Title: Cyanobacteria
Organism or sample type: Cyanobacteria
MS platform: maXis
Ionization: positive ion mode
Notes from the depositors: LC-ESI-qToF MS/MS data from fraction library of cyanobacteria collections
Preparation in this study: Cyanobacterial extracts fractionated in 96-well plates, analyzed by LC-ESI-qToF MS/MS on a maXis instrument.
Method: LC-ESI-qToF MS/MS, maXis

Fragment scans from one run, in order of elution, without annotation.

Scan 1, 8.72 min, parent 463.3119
205.120|94 219.826|96 235.200|98 270.323|77 280.158|100 288.924|79 295.185|77 308.899|81 337.118|77 387.811|100 396.224|90 428.032|94 430.291|81 449.327|90

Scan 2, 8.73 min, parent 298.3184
100.995|28 135.052|29 141.126|34 158.151|32 220.934|28 227.943|40 228.233|60 239.148|29 251.204|31 254.079|27 256.266|33 257.249|100 275.125|36 275.247|27

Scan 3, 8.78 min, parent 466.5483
121.062|49 155.095|48 205.086|49 243.283|57 270.318|51 277.046|58 295.189|50 319.102|49 417.906|61 433.344|51 463.297|100 463.473|57 463.777|77 464.340|57

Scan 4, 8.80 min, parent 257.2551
95.084|31 109.099|34 115.072|28 117.090|34 135.114|33 149.133|60 151.153|30 163.145|100 187.167|60 189.055|30 219.239|32 221.879|31 231.104|28 240.165|34

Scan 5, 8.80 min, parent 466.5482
187.109|28 242.288|30 245.150|30 257.249|38 285.719|32 295.194|28 333.165|27 371.256|30 399.257|28 404.343|28 423.314|32 463.278|100 464.304|43 464.514|35

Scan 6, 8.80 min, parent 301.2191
95.082|8 98.106|8 111.119|11 159.136|10 207.132|11 223.233|9 230.161|8 240.245|23 245.115|11 249.173|9 250.010|9 257.244|24 258.251|100 259.252|13

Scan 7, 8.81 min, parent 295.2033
65.081|10 102.092|9 109.101|15 119.089|10 135.117|9 153.138|10 158.964|14 160.130|15 201.194|8 215.200|9 239.237|26 257.248|100 293.134|12 293.243|12

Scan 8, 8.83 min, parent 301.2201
97.063|7 98.107|6 110.101|6 111.119|10 121.106|6 137.136|7 146.141|7 182.160|10 187.169|6 239.232|18 240.239|33 257.245|34 258.250|100 259.250|17

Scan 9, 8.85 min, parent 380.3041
142.080|24 156.095|22 185.054|31 232.136|26 269.195|21 295.193|100 296.199|30 301.211|82 313.204|61 314.206|28 331.215|27 338.332|28 377.315|29 378.331|57

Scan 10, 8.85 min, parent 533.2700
109.101|38 279.226|63 280.237|38 282.295|21 294.242|23 404.331|31 413.353|21 473.245|31 501.220|27 513.554|21 515.241|100 516.242|57 531.275|42 531.355|34

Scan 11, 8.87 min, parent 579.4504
123.116|13 136.997|13 181.085|14 191.099|14 191.176|14 301.211|100 302.205|18 363.205|13 432.809|13 495.947|16 576.337|22 576.370|16 577.344|14 577.378|16

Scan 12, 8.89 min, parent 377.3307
157.102|96 195.107|43 225.116|43 266.190|43 277.182|53 295.192|99 297.193|43 301.216|100 304.206|56 315.213|54 331.223|58 337.151|62 343.252|47 357.320|47

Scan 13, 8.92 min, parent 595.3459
331.166|37 378.257|40 405.212|39 421.236|100 476.276|53 479.241|63 482.267|38 494.275|47 522.305|40 523.300|37 525.759|37 567.294|82 591.665|40 593.410|56

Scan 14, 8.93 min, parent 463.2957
135.050|41 190.137|38 235.130|38 237.059|36 285.746|62 331.257|36 335.315|41 339.123|39 341.789|36 424.506|36 428.353|36 460.307|42 461.403|47 463.290|100

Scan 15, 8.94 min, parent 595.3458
176.129|19 421.238|100 422.239|53 463.284|23 479.252|30 480.242|21 495.270|21 507.271|34 522.298|58 523.303|56 533.250|19 534.259|27 567.298|37 593.277|52

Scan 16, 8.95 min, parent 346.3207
103.051|49 104.979|47 105.069|100 122.098|75 189.167|56 210.023|65 249.145|50 264.814|51 301.213|50 305.919|72 309.200|46 309.231|65

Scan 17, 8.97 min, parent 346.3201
71.973|59 105.071|95 117.957|56 122.099|100 184.853|56 238.127|71 286.871|61 289.215|77 302.195|59 303.068|59 309.134|65 313.252|63 322.266|58 327.756|84

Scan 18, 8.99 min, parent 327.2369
96.088|23 101.061|19 182.827|26 203.181|19 226.162|23 267.262|21 268.259|18 284.298|32 286.283|21 287.235|17 314.719|19 324.325|100 325.263|33 325.329|71

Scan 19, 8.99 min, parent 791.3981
173.097|35 247.094|44 259.095|46 287.089|100 313.101|73 331.113|34 347.100|44 373.124|61 412.178|42 471.203|48 531.218|74 700.594|33 732.386|37 733.351|47

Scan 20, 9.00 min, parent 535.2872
95.052|47 120.090|40 284.006|42 327.234|44 394.216|46 400.211|42 434.240|66 435.248|100 435.322|46 447.216|64 462.235|43 507.276|80 508.287|57 512.815|51

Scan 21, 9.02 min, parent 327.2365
95.085|20 101.860|17 103.079|18 170.151|16 186.154|17 209.190|18 213.211|17 215.039|19 266.267|16 284.290|43 286.305|24 324.336|18 325.163|18 325.328|100

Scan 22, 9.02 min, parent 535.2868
109.062|20 177.193|24 231.772|22 435.250|35 435.317|24 436.259|35 447.218|51 453.801|20 492.248|20 497.348|21 507.275|100 518.269|22 532.345|21 532.777|24

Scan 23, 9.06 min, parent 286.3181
98.989|13 115.072|11 121.101|21 144.075|12 153.120|13 165.165|11 186.182|12 235.066|13 249.164|14 249.255|11 265.168|12 269.306|11 282.947|11 284.294|100

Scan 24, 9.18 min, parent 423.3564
142.978|72 145.094|64 175.140|67 177.161|64 191.179|71 220.936|94 223.114|72 288.925|90 303.310|63 325.300|68 342.183|60 381.216|59 421.232|78 421.312|100

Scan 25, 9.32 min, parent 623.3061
459.222|23 475.269|21 476.224|20 477.229|23 503.239|26 535.267|40 536.269|28 545.254|100 546.254|37 563.267|22 564.268|26 573.245|31 574.247|30 605.272|69

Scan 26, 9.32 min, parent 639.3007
283.271|35 461.236|32 465.232|34 466.234|57 478.246|45 508.281|51 535.271|100 536.260|44 552.273|66 553.265|29 561.251|33 579.252|57 595.296|62 621.251|33

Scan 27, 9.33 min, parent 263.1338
139.043|6 157.119|6 199.130|7 213.167|6 257.948|5 261.131|100

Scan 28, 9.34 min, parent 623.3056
421.246|20 476.219|36 499.212|19 500.219|18 513.232|22 535.271|59 545.255|100 546.255|31 564.275|32 573.249|60 574.252|39 575.256|20 577.282|19 605.275|36

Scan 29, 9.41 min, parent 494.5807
121.018|55 154.021|48 220.934|47 226.951|100 270.327|49 288.928|55 331.275|46 334.092|46 342.187|56 362.927|55 382.313|49 439.230|57 451.786|49 491.229|62

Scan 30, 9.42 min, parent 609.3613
183.112|34 246.023|33 247.132|32 294.151|29 355.265|31 395.207|29 421.236|100 507.275|32 521.287|39 522.293|68 525.426|33 581.313|79 582.318|32 607.357|30

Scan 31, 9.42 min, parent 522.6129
179.100|57 236.129|71 265.897|51 277.991|53 304.268|54 384.230|53 385.245|61 422.234|51 464.313|59 479.266|54 509.589|84 513.379|100 520.375|57 520.572|54

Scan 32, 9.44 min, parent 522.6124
103.037|81 115.115|83 171.801|64 185.138|69 232.819|64 235.136|100 311.208|70 405.829|69 453.171|69 456.838|77 491.727|81 493.185|66 504.256|69 519.343|83

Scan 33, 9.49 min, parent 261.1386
95.084|57 130.089|72 157.079|60 159.111|85 194.865|66 195.204|63 199.133|56 200.140|68 205.129|56 213.159|75 219.069|76 257.265|60 259.107|100 259.133|65

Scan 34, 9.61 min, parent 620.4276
123.127|48 157.081|49 203.175|50 218.200|52 219.059|55 226.962|64 227.958|79 263.139|51 305.167|60 551.362|52 602.285|55 617.440|100 617.917|56 618.425|98

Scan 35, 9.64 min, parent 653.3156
421.246|30 422.241|36 465.231|48 466.230|35 475.243|30 503.239|41 521.294|29 537.240|33 549.279|44 565.278|38 566.289|100 593.271|41 607.280|30 635.289|35

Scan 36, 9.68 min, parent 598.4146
150.155|66 158.967|69 172.088|69 255.942|69 278.901|69 319.169|75 331.354|76 356.000|66 362.921|93 385.182|65 392.915|99 495.167|79 588.918|79 595.378|100

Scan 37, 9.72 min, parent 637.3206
226.951|58 362.923|31 422.246|34 430.912|55 486.205|29 503.245|47 515.240|22 517.221|25 531.240|37 559.267|100 560.275|78 619.288|34 620.290|32 635.442|31

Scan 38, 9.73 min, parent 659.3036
156.028|43 183.123|40 316.200|41 356.917|43 448.188|54 500.228|54 569.315|44 599.253|46 600.268|100 619.291|42 627.259|80 628.265|69 641.275|42 657.365|59

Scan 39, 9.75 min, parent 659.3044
252.881|25 483.216|39 537.230|44 584.262|26 599.261|97 600.268|80 601.278|25 609.237|41 610.260|43 627.257|100 628.258|57 641.272|39 642.276|23 657.366|29

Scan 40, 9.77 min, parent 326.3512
139.149|25 211.989|19 214.220|27 243.877|21 256.262|100 257.265|20 285.887|25 293.103|27 295.168|26 305.133|23 307.299|36 324.331|26

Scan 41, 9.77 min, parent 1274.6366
619.293|13 620.290|7 637.301|100 638.303|50 639.303|13

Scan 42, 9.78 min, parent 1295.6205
226.952|14 294.943|10 456.846|11 499.917|9 566.807|9 637.310|30 643.248|11 651.260|11 659.282|100 659.373|9 660.284|46 660.894|9 661.281|31 741.873|11

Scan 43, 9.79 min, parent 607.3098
433.236|10 447.213|11 459.219|18 460.226|32 461.232|34 462.233|13 505.223|19 515.244|10 547.268|100 548.271|51 549.281|10 578.275|14 579.307|9 605.436|14

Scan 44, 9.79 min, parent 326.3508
100.114|10 102.090|9 144.139|10 158.178|10 170.153|11 172.090|11 172.169|9 188.956|10 256.264|100 257.066|10 257.272|11 258.267|11 282.281|9 286.312|11

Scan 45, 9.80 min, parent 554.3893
95.043|42 102.069|49 175.016|41 223.202|55 230.970|47 258.821|47 265.952|46 271.141|43 524.157|48 544.367|53 551.344|75 551.832|47 552.360|100 552.884|56

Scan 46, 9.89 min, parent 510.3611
180.089|10 226.953|15 256.295|10 263.068|14 272.332|15 343.207|10 373.199|11 374.885|12 451.074|11 465.312|10 507.324|15 507.810|10 507.855|10 508.581|100

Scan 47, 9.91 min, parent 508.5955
53.993|76 177.112|79 210.110|66 259.120|80 303.283|67 342.187|100 373.207|69 380.878|77 385.369|70 415.253|66 426.140|73 487.785|70 493.755|81 499.360|66

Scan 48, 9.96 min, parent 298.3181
65.021|38 157.096|28 164.873|36 165.106|33 184.889|100 185.886|26 219.210|35 227.949|27 252.865|37 254.850|33 257.245|28 278.253|32

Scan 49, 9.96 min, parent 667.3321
226.950|22 421.229|22 451.212|23 465.227|52 492.217|26 503.235|50 549.294|35 550.287|23 552.264|22 565.272|38 566.283|100 567.290|34 575.278|22 593.276|35

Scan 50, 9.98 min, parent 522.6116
225.037|54 228.151|42 252.872|35 270.315|100 306.268|34 317.894|39 325.149|32 357.211|42 481.534|33 488.832|65 519.375|35 519.412|78 520.412|55 520.578|60

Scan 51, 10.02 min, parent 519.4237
109.102|27 136.121|24 158.966|25 162.993|28 178.130|23 200.168|31 244.058|24 270.312|42 298.334|29 489.349|24 503.771|27 514.192|37 517.374|100 519.417|37

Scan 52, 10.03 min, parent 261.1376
151.917|84 174.081|84 213.118|72 231.038|100 258.288|90 259.111|76

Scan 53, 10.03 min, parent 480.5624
131.072|53 163.151|58 209.159|57 226.951|100 227.185|68 270.307|61 284.322|58 340.364|51 385.242|62 436.291|61 441.319|96 442.335|57 444.813|57 463.298|74

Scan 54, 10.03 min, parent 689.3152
226.951|50 260.937|22 429.306|22 501.212|27 502.240|23 553.277|36 579.293|27 597.236|27 598.256|51 601.283|100 602.288|72 614.249|24 686.427|29 686.464|34

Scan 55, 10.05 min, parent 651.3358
158.963|26 474.240|21 503.248|48 515.244|31 517.224|30 549.282|24 550.290|22 559.275|100 560.274|56 561.277|23 579.287|31 587.264|26 605.267|21 633.305|45

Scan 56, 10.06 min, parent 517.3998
107.966|77 151.040|90 242.924|73 258.099|100 270.309|98 298.038|83 385.890|79 443.768|92 447.107|73 451.119|71 453.353|77 468.888|87 479.166|71 515.355|79

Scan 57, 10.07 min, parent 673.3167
200.951|31 226.950|42 254.169|25 434.850|25 536.414|28 583.265|27 599.260|100 600.272|50 601.272|61 609.238|26 627.256|38 633.305|38 655.298|39 670.535|28

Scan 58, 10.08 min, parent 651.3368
422.239|8 459.216|10 473.230|13 485.230|8 503.244|14 549.283|19 559.267|100 560.271|40 561.279|14 578.287|9 587.261|31 588.267|13 633.304|32 634.306|13

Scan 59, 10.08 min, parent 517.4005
184.891|37 221.115|39 221.227|36 226.947|42 229.135|43 246.107|37 251.150|42 301.964|37 314.843|42 437.222|37 453.382|35 514.290|61 515.364|100 515.416|36

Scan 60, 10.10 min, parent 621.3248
245.119|25 293.220|32 431.186|26 433.908|28 462.233|37 489.894|31 522.602|25 547.273|93 548.275|55 549.285|100 550.280|27 562.297|37 593.270|27 619.294|29

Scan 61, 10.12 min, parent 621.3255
459.219|15 460.225|13 461.231|18 462.234|13 473.224|10 533.249|28 534.264|10 546.264|14 547.274|11 548.262|12 549.290|22 561.285|100 562.291|44 593.278|17

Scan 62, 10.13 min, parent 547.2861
461.196|53 473.195|50 474.202|69 475.223|45 476.224|100 477.235|53 487.248|69 488.252|52 489.230|86 503.233|49 516.249|62 519.282|55 545.361|81 545.443|66

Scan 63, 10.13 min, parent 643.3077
205.118|49 226.951|100 252.876|40 259.175|42 314.854|45 324.895|46 335.808|42 371.111|46 425.176|40 475.214|45 539.238|50 571.195|42 640.416|54 641.178|47

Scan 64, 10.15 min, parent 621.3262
459.217|6 460.224|10 461.230|17 462.237|7 505.223|5 533.255|11 547.265|5 561.287|100 562.288|44 563.296|6 592.266|6 593.275|16 594.277|9

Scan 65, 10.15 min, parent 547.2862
461.194|62 473.193|77 475.215|80 476.225|69 477.218|41 487.246|65 488.250|58 491.252|43 504.253|96 505.244|48 515.244|40 516.248|100 517.250|46 532.241|62

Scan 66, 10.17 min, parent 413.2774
189.016|12 191.184|13 198.196|13 206.059|16 214.255|14 226.953|16 301.138|27 303.137|14 305.067|20 347.909|13 371.356|15 410.470|100 411.351|20 411.472|45

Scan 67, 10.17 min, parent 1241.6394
621.304|100 622.306|50 623.315|11

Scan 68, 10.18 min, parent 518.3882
130.156|17 249.069|16 288.930|16 305.131|73 345.153|17 361.187|100 362.203|24 417.259|27 418.267|17 439.876|19 473.318|60 474.321|49 499.361|21 516.351|24

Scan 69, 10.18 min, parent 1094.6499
226.949|7 264.025|4 351.035|4 498.911|4 536.786|4 582.406|4 621.305|100 622.308|39 623.305|10 643.296|5 644.290|6 685.373|4 957.816|5 997.749|5

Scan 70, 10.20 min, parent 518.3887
154.060|27 256.269|28 265.265|32 272.184|28 305.125|31 361.195|100 371.217|28 451.375|86 468.244|34 469.800|27 473.311|73 474.311|43 515.348|42 516.351|32

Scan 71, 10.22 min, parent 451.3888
146.069|34 177.066|30 200.859|34 264.938|49 270.232|44 270.877|31 314.847|39 361.252|33 413.266|100 413.348|39 419.250|37 430.784|30 449.292|31 449.331|32

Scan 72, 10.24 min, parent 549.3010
299.369|14 434.237|17 435.255|29 447.217|17 462.237|14 473.207|14 477.241|15 487.244|18 488.279|15 505.550|14 519.263|14 521.292|40 547.270|100 547.338|23

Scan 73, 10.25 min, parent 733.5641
123.081|62 158.959|91 165.091|65 226.953|84 257.166|63 362.925|73 423.319|62 430.910|89 494.573|100 540.913|71 594.895|63 596.883|65 603.362|67 658.831|71

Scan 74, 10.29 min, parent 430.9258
141.068|9 158.966|16 177.124|8 184.890|9 224.218|8 226.045|8 226.950|100 227.955|13 235.056|8 320.865|8 393.294|8 428.303|8 428.740|11 429.316|23

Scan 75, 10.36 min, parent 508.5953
253.069|65 306.888|80 308.207|68 311.323|68 344.939|83 374.891|63 437.226|68 438.238|60 443.395|74 461.248|74 505.379|68 505.903|62 506.221|88 506.578|100

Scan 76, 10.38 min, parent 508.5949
170.097|85 184.889|100 201.050|88 332.254|71 337.323|74 339.138|74 357.166|85 421.216|82 433.821|85 440.708|91 475.291|99 498.295|71 506.335|88 506.807|72

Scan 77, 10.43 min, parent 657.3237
226.954|33 252.874|45 281.901|43 328.236|34 456.836|34 469.193|50 524.855|36 537.244|44 539.242|100 540.241|66 542.235|51 585.270|57 585.452|35 655.384|34

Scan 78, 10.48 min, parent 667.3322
226.950|12 465.227|41 466.233|12 480.250|34 503.242|38 504.246|19 549.284|38 550.286|16 593.277|100 594.280|69 607.290|16 608.299|10 609.301|10 635.284|23

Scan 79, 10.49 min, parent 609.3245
185.051|52 226.957|64 275.165|50 284.305|46 289.215|47 336.917|47 439.235|57 476.215|78 549.279|54 577.277|100 578.366|55 581.299|74 605.409|68 607.444|49

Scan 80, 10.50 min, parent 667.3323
226.950|12 465.228|22 466.229|11 480.251|17 503.243|34 504.245|13 549.287|35 550.289|14 575.264|13 593.277|100 594.281|42 607.291|16 608.296|15 635.289|28

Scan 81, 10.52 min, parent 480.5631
113.131|59 194.065|53 228.262|53 243.954|62 256.263|100 271.309|51 314.154|65 316.150|55 324.822|67 335.147|51 343.097|59 373.142|51 478.334|58 478.429|52

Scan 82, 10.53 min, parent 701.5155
158.962|32 158.993|16 226.951|100 295.890|15 323.203|15 362.925|34 430.910|82 432.938|18 491.298|17 498.901|39 499.922|15 566.894|18 699.483|21 699.544|17

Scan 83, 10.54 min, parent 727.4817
135.114|51 226.947|100 252.881|92 283.095|52 301.200|57 309.144|51 310.840|62 356.929|67 457.840|52 524.818|53 526.818|57 558.809|53 661.794|56 687.335|75

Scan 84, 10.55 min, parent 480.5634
187.973|49 216.141|71 226.252|52 228.238|51 256.300|65 257.266|56 270.277|63 351.195|54 379.163|48 388.847|50 418.325|57 441.296|100 474.246|61 477.270|49

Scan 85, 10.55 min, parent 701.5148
158.961|48 226.952|93 250.863|21 430.911|100 463.207|20 498.832|21 498.904|25 543.238|20 566.898|26 589.377|36 663.435|20 669.417|22 697.389|20 699.490|24

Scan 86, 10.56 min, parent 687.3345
226.948|60 266.963|35 509.189|42 541.216|50 543.228|60 556.242|74 583.272|69 642.281|45 655.304|38 656.291|100 657.300|89 683.442|63 684.440|50 685.439|84

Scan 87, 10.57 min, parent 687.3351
284.811|46 509.190|80 538.239|49 541.225|82 542.229|72 556.237|51 557.242|57 655.298|40 656.295|69 657.305|100 684.432|74 684.540|48 685.384|49 685.431|45

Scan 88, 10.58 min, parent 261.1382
125.056|78 139.986|91 152.075|80 159.095|100 188.986|89 189.134|98 259.290|72

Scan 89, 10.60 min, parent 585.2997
142.992|29 158.959|28 201.157|33 252.872|28 271.072|33 311.928|45 331.184|28 483.277|31 517.372|28 553.879|32 582.399|58 582.901|100 583.287|36 583.347|83

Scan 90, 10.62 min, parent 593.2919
362.919|16 388.846|23 420.223|28 456.840|32 457.327|21 482.757|19 503.244|100 504.248|46 525.279|22 531.364|22 547.342|21 550.296|34 591.410|16 591.498|20

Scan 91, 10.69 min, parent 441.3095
216.903|15 220.937|13 226.947|14 238.911|13 263.195|13 306.236|12 353.235|13 371.166|19 372.166|12 373.165|13 388.788|13 406.724|13 438.502|100 439.508|51
